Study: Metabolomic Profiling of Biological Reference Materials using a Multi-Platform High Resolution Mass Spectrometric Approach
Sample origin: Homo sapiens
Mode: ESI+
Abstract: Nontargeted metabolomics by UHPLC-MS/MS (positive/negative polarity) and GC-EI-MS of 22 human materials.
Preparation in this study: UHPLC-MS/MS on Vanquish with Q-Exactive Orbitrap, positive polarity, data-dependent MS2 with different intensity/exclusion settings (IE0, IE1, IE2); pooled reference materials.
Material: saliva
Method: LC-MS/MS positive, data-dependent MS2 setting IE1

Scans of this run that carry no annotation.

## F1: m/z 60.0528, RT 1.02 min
strong (>30%): 60.045 60.053 60.081

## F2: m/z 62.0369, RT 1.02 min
strong (>30%): 62.037
weak (<5%): 57.562 59.521

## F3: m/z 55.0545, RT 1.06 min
strong (>30%): 53.039 55.055
medium (5-30%): 53.003

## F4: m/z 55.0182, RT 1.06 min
strong (>30%): 53.003 53.039
medium (5-30%): 55.018

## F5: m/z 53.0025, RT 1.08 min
strong (>30%): 53.003
weak (<5%): 50.015 51.023

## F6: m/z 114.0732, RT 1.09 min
strong (>30%): 72.937 90.948
medium (5-30%): 86.071 91.057 108.958
weak (<5%): 72.081 73.047

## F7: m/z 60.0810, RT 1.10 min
strong (>30%): 60.045 60.053 60.081

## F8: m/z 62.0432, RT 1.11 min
strong (>30%): 62.043
weak (<5%): 51.841 52.637 59.521

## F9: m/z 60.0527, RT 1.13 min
strong (>30%): 60.053
weak (<5%): 58.084

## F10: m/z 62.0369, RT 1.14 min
strong (>30%): 62.037
weak (<5%): 55.106 57.033 59.787

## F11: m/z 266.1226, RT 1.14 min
strong (>30%): 156.998 199.044 241.091 243.107
medium (5-30%): 116.966 142.982 159.013 180.016 185.030 197.028 201.058 224.928 266.122
weak (<5%): 144.997

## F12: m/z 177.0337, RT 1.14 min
strong (>30%): 125.003 128.951 149.013 159.023 167.024
medium (5-30%): 88.968 97.008 106.992 121.008 126.006 128.960 131.001 135.023 135.946 139.029 145.030 146.173 146.961 153.956 159.006 174.985 177.034

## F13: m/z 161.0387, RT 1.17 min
strong (>30%): 97.008 125.003
medium (5-30%): 78.997 106.992 116.974 132.969 133.007 150.979 161.039

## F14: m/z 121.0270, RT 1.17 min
strong (>30%): 97.008 121.027
medium (5-30%): 78.997
weak (<5%): 60.987 84.960 93.070

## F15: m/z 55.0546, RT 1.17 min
strong (>30%): 53.039 55.055
medium (5-30%): 53.003

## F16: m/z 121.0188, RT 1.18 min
strong (>30%): 97.008
medium (5-30%): 78.997 84.960 121.020
weak (<5%): 60.987 93.070

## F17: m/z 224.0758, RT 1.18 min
strong (>30%): 116.966 139.982 156.998 199.044 201.060
medium (5-30%): 142.982 159.013 182.029 183.924 185.029 197.028 208.032
weak (<5%): 185.941

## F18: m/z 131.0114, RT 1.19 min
strong (>30%): 97.008 125.961
medium (5-30%): 71.929 72.937 78.997 89.940 107.950 120.024 121.027
weak (<5%): 90.948 121.008

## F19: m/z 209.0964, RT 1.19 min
strong (>30%): 184.970 185.970 190.944
medium (5-30%): 56.011 82.031 108.898 113.087 147.100 165.088 167.957

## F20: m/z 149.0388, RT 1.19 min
strong (>30%): 97.008 125.961 139.029
medium (5-30%): 71.930 78.997 89.940 107.950 120.024 121.008 121.019 121.028 125.003 130.966 131.012
weak (<5%): 106.992 111.024

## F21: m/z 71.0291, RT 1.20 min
strong (>30%): 59.521 68.526 71.029
medium (5-30%): 56.965 58.998 60.022 69.027
weak (<5%): 50.516

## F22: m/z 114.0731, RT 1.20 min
strong (>30%): 72.937 90.948
medium (5-30%): 86.071 91.057 108.958
weak (<5%): 72.081 73.047

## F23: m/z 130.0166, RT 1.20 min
strong (>30%): 97.008
medium (5-30%): 78.997 120.024
weak (<5%): 102.022 107.001 130.017

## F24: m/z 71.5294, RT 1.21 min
strong (>30%): 59.521 68.526
medium (5-30%): 55.055 57.058 58.998 59.999 60.022 60.520 60.958 60.996 69.027 69.525 71.530
weak (<5%): 50.516

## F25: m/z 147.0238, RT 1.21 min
strong (>30%): 97.008 105.003 119.030 137.040 147.024
medium (5-30%): 86.993 101.019 106.004 123.014 124.014 125.003 128.951 129.021
weak (<5%): 55.935 78.997 84.959 88.968 101.025 128.986

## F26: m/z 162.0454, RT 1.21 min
strong (>30%): 139.029
medium (5-30%): 84.960 97.008 114.957 115.964 116.972 117.980 120.024 125.003 132.967 133.975 134.036 144.023 152.046 162.044
weak (<5%): 102.970

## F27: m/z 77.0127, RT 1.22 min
strong (>30%): 56.965 77.013
medium (5-30%): 58.998 61.040 68.008
weak (<5%): 56.002

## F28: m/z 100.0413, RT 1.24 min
strong (>30%): 58.998 77.008 82.014
medium (5-30%): 57.935 58.933 58.961 95.019
weak (<5%): 56.965 58.943 75.945

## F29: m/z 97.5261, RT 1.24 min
strong (>30%): 56.965 72.937 78.997
medium (5-30%): 55.935 56.943 60.987 69.034 90.948

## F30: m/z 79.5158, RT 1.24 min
strong (>30%): 56.965
medium (5-30%): 60.987 67.510 76.515

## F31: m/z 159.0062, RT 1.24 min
strong (>30%): 97.008 106.992 125.003
medium (5-30%): 55.935 78.997 84.960 105.003 107.995 126.006 128.951 131.019 131.118 135.023 135.946 146.961 149.065 153.956
weak (<5%): 56.965 131.055 149.040

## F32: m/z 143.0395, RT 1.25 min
strong (>30%): 120.024
medium (5-30%): 84.960 97.008
weak (<5%): 118.967 125.023

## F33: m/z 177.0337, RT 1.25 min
strong (>30%): 149.012 167.023
medium (5-30%): 56.965 125.003 126.006 131.002 131.019 159.023 159.050 177.033
weak (<5%): 97.008 106.992 128.951 158.996

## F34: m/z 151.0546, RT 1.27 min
strong (>30%): 97.008 100.024 128.019 151.054
medium (5-30%): 78.997 82.014 86.993 105.003 110.009 118.035 123.014 123.022 133.007 141.025 146.030
weak (<5%): 68.982 122.019

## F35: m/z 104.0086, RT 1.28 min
strong (>30%): 97.008
medium (5-30%): 60.987 78.997 85.963 99.003

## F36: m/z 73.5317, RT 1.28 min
strong (>30%): 55.055
medium (5-30%): 56.058 59.521
weak (<5%): 71.029

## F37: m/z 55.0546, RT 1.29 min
strong (>30%): 53.039 55.055
medium (5-30%): 53.003
weak (<5%): 51.023

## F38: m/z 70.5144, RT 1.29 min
strong (>30%): 56.965 59.521
medium (5-30%): 58.998 67.510 68.526
weak (<5%): 58.505

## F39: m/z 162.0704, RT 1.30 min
strong (>30%): 84.960 114.956 116.972 117.980 132.967 139.030
medium (5-30%): 92.948 97.008 99.003 102.970 115.135 115.964 120.024 120.982 122.020 125.003 133.974 134.036 152.046

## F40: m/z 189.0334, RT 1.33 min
strong (>30%): 106.992 125.002 152.997
medium (5-30%): 97.007 134.987 147.014 178.934 189.036
weak (<5%): 84.960 147.025 161.029
